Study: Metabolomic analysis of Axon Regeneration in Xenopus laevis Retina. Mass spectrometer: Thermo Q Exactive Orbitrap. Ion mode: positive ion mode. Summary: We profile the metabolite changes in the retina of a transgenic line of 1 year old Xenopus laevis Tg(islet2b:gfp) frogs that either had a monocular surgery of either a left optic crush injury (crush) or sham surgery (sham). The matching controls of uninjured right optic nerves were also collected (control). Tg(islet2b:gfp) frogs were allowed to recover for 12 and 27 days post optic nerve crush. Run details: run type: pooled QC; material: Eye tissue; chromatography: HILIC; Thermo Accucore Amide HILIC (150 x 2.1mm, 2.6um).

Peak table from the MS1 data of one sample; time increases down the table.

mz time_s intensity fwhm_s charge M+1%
304.2987 889 2.2e5 3 1 21
282.3144 889 2.2e5 3 1 19
125.1071 889 1.9e5 3 - -
324.1499 889 1.9e5 4 1 23
263.0879 889 1.9e5 3 1 18
155.1439 889 1.9e5 2 1 6
256.2989 889 1.8e5 3 1 17
118.1225 889 1.6e5 3 1 6
167.1537 889 1.5e5 3 1 9
300.3249 889 1.4e5 3 1 18
97.0762 889 1.3e5 7 1 6
83.0607 889 1.2e5 3 1 5
277.1130 889 9.5e4 3 1 15
139.1225 889 9.2e4 3 - -
130.1587 889 9.0e4 3 - -
360.3610 889 8.7e4 4 1 27
116.1069 889 8.0e4 3 - -
305.1559 889 7.5e4 3 1 14
100.1122 889 7.3e4 7 1 7
160.1327 889 6.7e4 3 - -
153.1381 889 6.4e4 3 - -
296.2937 889 6.3e4 4 1 21
597.3377 889 6.3e4 3 1 30
337.1450 889 6.1e4 3 - -
641.3638 889 5.8e4 3 1 29
119.1178 889 5.4e4 4 - -
354.1473 889 4.9e4 3 - -
553.3117 889 4.8e4 3 1 33
79.9901 889 4.3e4 12 - -
349.1819 889 4.3e4 3 - -
685.3900 889 4.2e4 3 1 33
346.3091 889 4.1e4 4 - -
312.2884 889 4.1e4 3 1 17
371.0909 889 3.9e4 3 - -
127.1227 889 3.8e4 3 - -
342.3353 889 3.7e4 4 - -
123.0789 889 3.7e4 7 - -
122.0962 889 3.7e4 4 - -
81.0451 889 3.6e4 7 - -
94.0653 889 3.6e4 7 1 14
202.1794 889 3.6e4 4 - -
365.1558 889 3.6e4 3 - -
136.1117 889 3.5e4 4 - -
108.0808 889 3.5e4 7 - -
664.4606 889 3.4e4 3 - -
114.1276 889 3.3e4 3 - -
393.2079 889 3.3e4 3 - -
509.2856 889 3.1e4 3 - -
321.1297 889 3.1e4 3 - -
409.1819 889 3.0e4 4 - -
270.2781 889 3.0e4 4 - -
215.1247 889 7.2e4 4 - -
173.0779 889 3.0e4 8 - -
74.0969 892 3.9e5 6 - -
305.1559 893 1.3e5 3 1 14
226.9507 893 6.1e4 3 - -
136.1117 893 5.8e4 3 - -
409.1819 893 5.4e4 3 - -
318.2910 893 3.9e4 3 1 24
97.0762 895 1.9e5 7 - -
100.1122 895 8.8e4 7 - -
95.0606 895 8.7e4 3 - -
103.0948 895 7.4e4 6 - -
89.1157 895 4.7e4 8 - -
104.0788 895 2.9e4 4 - -
111.0916 896 3.6e5 5 - -
79.9901 897 7.9e4 3 - -
122.0962 897 4.2e4 3 - -
132.1016 898 3.3e5 4 - -
